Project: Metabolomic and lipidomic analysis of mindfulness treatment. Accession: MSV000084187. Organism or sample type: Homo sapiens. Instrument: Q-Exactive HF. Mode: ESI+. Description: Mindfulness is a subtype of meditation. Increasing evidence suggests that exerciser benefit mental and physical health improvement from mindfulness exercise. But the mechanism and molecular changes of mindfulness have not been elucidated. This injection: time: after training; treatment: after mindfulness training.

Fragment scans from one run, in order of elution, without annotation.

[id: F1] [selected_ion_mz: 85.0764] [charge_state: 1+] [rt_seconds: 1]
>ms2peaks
(85.0763,100%)
(68.0499,19%)
(58.0657,6%)
(57.0533,4%)

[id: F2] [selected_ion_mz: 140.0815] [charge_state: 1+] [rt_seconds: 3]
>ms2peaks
(116.9860,100%)
(134.9963,84%)
(98.9756,73%)
(56.9655,13%)
(74.0968,7%)
(98.0601,4%)

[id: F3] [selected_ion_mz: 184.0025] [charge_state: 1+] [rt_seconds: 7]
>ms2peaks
(101.9503,100%)
(137.9711,58%)
(119.9603,51%)
(161.0397,39%)
(125.1073,39%)
(102.0914,29%)
(160.9867,11%)
(184.0045,7%)
(143.0300,5%)
(142.9746,5%)

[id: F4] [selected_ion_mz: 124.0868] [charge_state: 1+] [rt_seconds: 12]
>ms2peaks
(119.0190,100%)
(124.0866,71%)
(101.0086,21%)
(83.0608,9%)

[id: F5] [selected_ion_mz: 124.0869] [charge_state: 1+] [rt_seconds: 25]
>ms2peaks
(119.0190,100%)
(124.0870,64%)
(101.0086,21%)
(83.0610,8%)

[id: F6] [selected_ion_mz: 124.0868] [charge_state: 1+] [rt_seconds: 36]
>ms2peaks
(119.0190,100%)
(124.0867,46%)
(101.0086,22%)
(83.0609,6%)

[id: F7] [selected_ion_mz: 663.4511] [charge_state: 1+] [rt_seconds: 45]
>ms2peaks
(495.2651,100%)
(439.2025,53%)
(607.3904,42%)
(327.0774,41%)
(383.1399,39%)
(663.4522,35%)
(551.3278,29%)
(57.0706,13%)

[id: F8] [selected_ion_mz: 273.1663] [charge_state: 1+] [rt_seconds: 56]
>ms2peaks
(273.1660,100%)
(148.9500,12%)
(115.9902,5%)
(211.1251,5%)
(146.9533,4%)
(190.1680,2%)
(150.0661,2%)
(151.8807,2%)

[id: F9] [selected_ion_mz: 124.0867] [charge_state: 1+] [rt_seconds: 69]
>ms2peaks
(119.0190,100%)
(124.0869,41%)
(101.0086,27%)
(83.0608,7%)

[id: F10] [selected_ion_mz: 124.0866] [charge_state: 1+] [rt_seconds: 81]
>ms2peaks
(119.0189,100%)
(124.0871,24%)
(101.0086,23%)

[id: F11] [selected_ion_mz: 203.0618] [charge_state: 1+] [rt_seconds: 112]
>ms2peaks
(161.0403,100%)
(143.0300,20%)
(179.0503,11%)
(179.9924,10%)
(116.9971,9%)
(119.0299,9%)
(101.9501,9%)
(98.9867,8%)
(135.0076,6%)
(120.8784,5%)

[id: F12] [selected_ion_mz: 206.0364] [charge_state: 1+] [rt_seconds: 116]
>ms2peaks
(164.0150,100%)
(161.0518,45%)
(182.0258,22%)
(146.0043,13%)
(179.0617,8%)
(119.0301,8%)
(118.0458,7%)
(143.0414,6%)
(187.0309,3%)

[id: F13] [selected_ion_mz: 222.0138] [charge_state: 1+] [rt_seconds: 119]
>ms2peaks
(179.9925,100%)
(98.9869,54%)
(116.9972,50%)
(135.0075,38%)
(101.9500,35%)
(161.9817,32%)
(198.0035,14%)
(119.9605,14%)
(137.9712,11%)
(203.0075,4%)

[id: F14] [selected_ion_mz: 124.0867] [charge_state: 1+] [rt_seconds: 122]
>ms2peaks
(119.0190,100%)
(124.0869,77%)
(101.0086,24%)
(83.0608,10%)

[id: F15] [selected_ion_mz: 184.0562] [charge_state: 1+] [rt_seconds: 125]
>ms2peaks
(161.0403,100%)
(86.0968,25%)
(143.0299,21%)
(119.0300,19%)
(125.0000,15%)
(179.0499,12%)
(119.0188,11%)
(101.9499,10%)
(119.9600,6%)
(137.9708,5%)

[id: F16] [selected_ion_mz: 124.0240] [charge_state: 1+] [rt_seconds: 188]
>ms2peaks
(119.0189,100%)
(101.0086,25%)

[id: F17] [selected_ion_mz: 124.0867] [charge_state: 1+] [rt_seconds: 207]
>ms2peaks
(119.0189,100%)
(124.0870,27%)
(101.0086,22%)
(83.0610,4%)

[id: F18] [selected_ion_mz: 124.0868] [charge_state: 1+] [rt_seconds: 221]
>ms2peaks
(119.0190,100%)
(124.0867,29%)
(101.0086,22%)
(83.0609,4%)

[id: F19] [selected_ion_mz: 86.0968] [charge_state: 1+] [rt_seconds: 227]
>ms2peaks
(86.0968,100%)
(69.0705,11%)
(58.0660,2%)

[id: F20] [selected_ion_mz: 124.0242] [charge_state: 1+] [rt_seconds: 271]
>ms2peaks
(119.0190,100%)
(101.0086,23%)
(83.0606,3%)

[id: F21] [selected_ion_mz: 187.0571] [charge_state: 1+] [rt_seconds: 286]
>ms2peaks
(88.0220,100%)
(83.0858,21%)
(187.0581,12%)
(142.0686,6%)
(105.9664,5%)
(95.8826,4%)

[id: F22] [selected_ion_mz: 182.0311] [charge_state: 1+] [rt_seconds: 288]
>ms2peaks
(116.9860,100%)
(98.9757,98%)
(123.0918,97%)
(134.9965,85%)
(117.9895,50%)
(154.0720,48%)
(166.9852,44%)
(99.9788,28%)
(135.9995,18%)
(74.1080,11%)

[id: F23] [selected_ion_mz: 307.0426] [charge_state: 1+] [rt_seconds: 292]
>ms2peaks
(307.0424,100%)
(175.0022,32%)
(80.9481,13%)
(210.7645,10%)
(288.9038,6%)
(55.0642,6%)

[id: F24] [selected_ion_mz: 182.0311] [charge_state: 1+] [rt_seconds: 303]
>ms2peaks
(116.9860,100%)
(98.9755,99%)
(123.0914,77%)
(134.9959,62%)
(166.9856,47%)
(99.9787,45%)
(117.9893,45%)
(135.9995,43%)
(58.0177,11%)
(82.0581,9%)

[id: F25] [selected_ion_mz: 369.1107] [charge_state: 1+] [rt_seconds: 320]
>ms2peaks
(369.1115,100%)
(222.0433,95%)
(240.0538,42%)
(56.9655,38%)
(178.0537,21%)
(176.0378,14%)
(204.0325,11%)
(196.0636,9%)
(183.0327,8%)
(201.0427,6%)

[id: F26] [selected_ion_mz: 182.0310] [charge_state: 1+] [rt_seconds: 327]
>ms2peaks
(98.9757,100%)
(116.9860,83%)
(134.9960,68%)
(123.0911,65%)
(166.9850,53%)
(117.9893,47%)
(99.9787,26%)
(159.0614,26%)
(136.0000,16%)

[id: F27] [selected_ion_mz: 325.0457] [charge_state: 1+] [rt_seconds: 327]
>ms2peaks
(325.0463,100%)
(208.7188,13%)
(283.0361,11%)
(127.2738,3%)
(92.1983,3%)
(208.7406,3%)

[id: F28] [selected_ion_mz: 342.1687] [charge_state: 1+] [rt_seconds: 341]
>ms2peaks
(319.1534,100%)
(301.1433,44%)
(206.0693,43%)
(224.0802,21%)
(189.0432,13%)
(188.0591,13%)
(56.9654,11%)
(160.0640,11%)
(170.0486,10%)
(337.1626,10%)

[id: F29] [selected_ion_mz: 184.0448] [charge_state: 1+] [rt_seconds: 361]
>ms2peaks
(119.0191,100%)
(161.0407,62%)
(142.0350,42%)
(101.0085,34%)
(137.0291,14%)
(143.0307,14%)
(101.9502,11%)
(161.0284,11%)
(118.0347,4%)
(117.0967,3%)

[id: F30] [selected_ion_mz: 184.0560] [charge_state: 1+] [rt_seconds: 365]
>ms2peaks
(161.0404,100%)
(119.0191,27%)
(143.0299,24%)
(119.0302,17%)
(179.0511,9%)
(101.0085,8%)
(184.0568,7%)
(142.0348,6%)
(101.0198,5%)
(137.0405,4%)

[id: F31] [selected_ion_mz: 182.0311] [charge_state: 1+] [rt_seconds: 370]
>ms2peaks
(116.9858,100%)
(98.9758,75%)
(134.9966,68%)
(123.0917,61%)
(117.9896,32%)
(135.9995,20%)
(99.9791,18%)
(166.9861,18%)
(136.0750,9%)
(55.9244,8%)

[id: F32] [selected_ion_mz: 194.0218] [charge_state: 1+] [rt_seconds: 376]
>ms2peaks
(135.0440,100%)
(194.0223,96%)
(58.0657,26%)
(149.0586,5%)
(51.0659,4%)

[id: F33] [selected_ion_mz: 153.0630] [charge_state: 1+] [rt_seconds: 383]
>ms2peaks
(153.0648,100%)
(135.0918,26%)
(108.0725,15%)

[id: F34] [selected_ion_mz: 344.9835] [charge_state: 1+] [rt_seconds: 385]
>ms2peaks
(262.9810,100%)
(104.9925,96%)
(344.9838,12%)

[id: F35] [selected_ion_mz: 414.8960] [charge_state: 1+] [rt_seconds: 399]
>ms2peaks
(136.9400,100%)
(218.9429,31%)
(234.9168,23%)
(119.0855,18%)
(316.9193,13%)
(176.8751,8%)
(178.8732,6%)
(207.2080,5%)

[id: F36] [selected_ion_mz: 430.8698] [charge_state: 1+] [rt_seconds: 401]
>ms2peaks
(136.9400,100%)
(234.9170,50%)
(178.8716,11%)
(176.8753,11%)

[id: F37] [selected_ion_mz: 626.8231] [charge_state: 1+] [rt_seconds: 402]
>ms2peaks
(136.9400,100%)
(234.9168,53%)
(332.8937,52%)
(176.8748,16%)

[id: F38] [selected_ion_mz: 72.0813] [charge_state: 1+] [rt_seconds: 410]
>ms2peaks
(72.0813,100%)
(55.0549,66%)
(57.0580,36%)
(56.0501,8%)
(53.0392,5%)

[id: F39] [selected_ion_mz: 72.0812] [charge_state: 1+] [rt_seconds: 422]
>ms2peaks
(72.0813,100%)
(55.0549,94%)
(57.0580,47%)
(56.0502,11%)
(53.0393,5%)

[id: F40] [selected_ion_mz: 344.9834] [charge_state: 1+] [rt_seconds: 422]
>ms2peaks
(104.9925,100%)
(262.9807,90%)
(344.9837,10%)
(180.9780,6%)

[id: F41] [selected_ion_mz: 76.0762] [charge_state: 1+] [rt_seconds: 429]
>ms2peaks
(58.0658,100%)
(59.0736,44%)
(76.0762,25%)

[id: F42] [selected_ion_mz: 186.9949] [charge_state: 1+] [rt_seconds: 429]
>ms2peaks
(88.0219,100%)
(104.9926,72%)
(83.0858,18%)

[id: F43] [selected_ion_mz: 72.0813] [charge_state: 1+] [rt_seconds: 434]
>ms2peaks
(72.0814,100%)
(55.0549,63%)
(57.0580,36%)
(56.0502,9%)
(53.0393,5%)

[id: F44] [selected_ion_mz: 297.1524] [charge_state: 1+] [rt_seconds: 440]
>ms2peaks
(160.0341,100%)
(297.1530,22%)
(237.1210,14%)
(194.1149,8%)

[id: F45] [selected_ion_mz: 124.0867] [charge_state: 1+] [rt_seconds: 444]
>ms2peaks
(119.0190,100%)
(124.0870,70%)
(101.0087,24%)
(83.0608,8%)

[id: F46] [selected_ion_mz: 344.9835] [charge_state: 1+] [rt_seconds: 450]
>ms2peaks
(104.9925,100%)
(262.9810,99%)
(344.9843,14%)
(207.8964,4%)
(128.9534,4%)

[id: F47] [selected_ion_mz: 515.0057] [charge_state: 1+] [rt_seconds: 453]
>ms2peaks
(104.9924,100%)
(268.9976,97%)
(186.9949,78%)
(433.0034,5%)
(351.0004,4%)

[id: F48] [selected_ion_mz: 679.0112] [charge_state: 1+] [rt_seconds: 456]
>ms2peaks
(268.9977,100%)
(186.9949,92%)
(104.9925,90%)
(433.0036,56%)
(515.0067,17%)
(351.0005,14%)

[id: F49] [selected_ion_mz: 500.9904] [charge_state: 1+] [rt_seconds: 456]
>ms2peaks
(104.9925,100%)
(268.9979,69%)
(186.9951,68%)
(254.9824,31%)
(172.9794,9%)
(90.9769,6%)
(418.9852,4%)

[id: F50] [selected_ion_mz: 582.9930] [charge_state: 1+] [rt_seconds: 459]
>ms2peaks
(104.9925,100%)
(186.9950,74%)
(268.9979,73%)
(254.9821,22%)
(418.9880,12%)
(433.0039,11%)
(172.9794,9%)
(351.0013,5%)
(90.9770,4%)

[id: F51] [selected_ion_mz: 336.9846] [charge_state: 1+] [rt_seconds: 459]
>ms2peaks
(104.9924,100%)
(186.9949,47%)
(254.9823,22%)
(172.9794,19%)
(268.9979,17%)
(90.9770,5%)
(166.8896,4%)
(307.6650,4%)

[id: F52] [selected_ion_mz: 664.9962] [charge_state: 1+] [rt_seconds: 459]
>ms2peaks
(104.9925,100%)
(186.9950,89%)
(268.9979,85%)
(433.0040,34%)
(254.9823,21%)
(418.9876,20%)
(500.9915,11%)
(351.0003,10%)
(172.9798,8%)
(515.0050,6%)

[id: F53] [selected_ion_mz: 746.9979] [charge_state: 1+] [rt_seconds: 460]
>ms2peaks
(104.9925,100%)
(186.9950,94%)
(268.9977,85%)
(433.0039,32%)
(418.9880,16%)
(254.9821,15%)
(500.9901,13%)
(515.0065,13%)
(172.9794,6%)
(351.0005,5%)

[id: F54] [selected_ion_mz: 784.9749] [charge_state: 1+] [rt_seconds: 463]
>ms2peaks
(128.9534,100%)
(292.9589,38%)
(456.9649,11%)
(538.9680,10%)
(374.9620,7%)
(104.9925,3%)

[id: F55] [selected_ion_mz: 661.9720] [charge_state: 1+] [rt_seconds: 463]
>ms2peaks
(128.9534,100%)
(104.9925,89%)
(186.9949,68%)
(316.9203,67%)
(268.9980,45%)
(234.9172,29%)
(292.9600,24%)
(398.9223,19%)
(480.9250,11%)

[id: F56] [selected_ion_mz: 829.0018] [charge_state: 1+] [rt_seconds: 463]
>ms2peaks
(104.9925,100%)
(186.9950,100%)
(268.9978,95%)
(515.0067,31%)
(433.0038,31%)
(500.9911,21%)
(254.9818,15%)
(418.9871,13%)
(350.9998,8%)
(172.9798,5%)

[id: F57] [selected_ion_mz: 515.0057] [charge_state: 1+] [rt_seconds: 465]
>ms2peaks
(104.9925,100%)
(268.9978,90%)
(186.9950,76%)
(433.0033,5%)
(351.0003,4%)

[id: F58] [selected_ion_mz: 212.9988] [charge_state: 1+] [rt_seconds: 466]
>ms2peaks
(212.9989,100%)
(87.9775,16%)
(62.9824,13%)
(88.0761,4%)
(82.0807,2%)

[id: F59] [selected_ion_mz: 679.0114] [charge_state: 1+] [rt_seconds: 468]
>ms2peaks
(104.9925,100%)
(186.9950,91%)
(268.9978,90%)
(433.0037,53%)
(515.0065,13%)
(351.0008,13%)

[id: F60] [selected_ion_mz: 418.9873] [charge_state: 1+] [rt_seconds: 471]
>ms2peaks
(104.9926,100%)
(186.9951,59%)
(268.9982,32%)
(254.9821,28%)
(172.9795,13%)
(90.9769,8%)
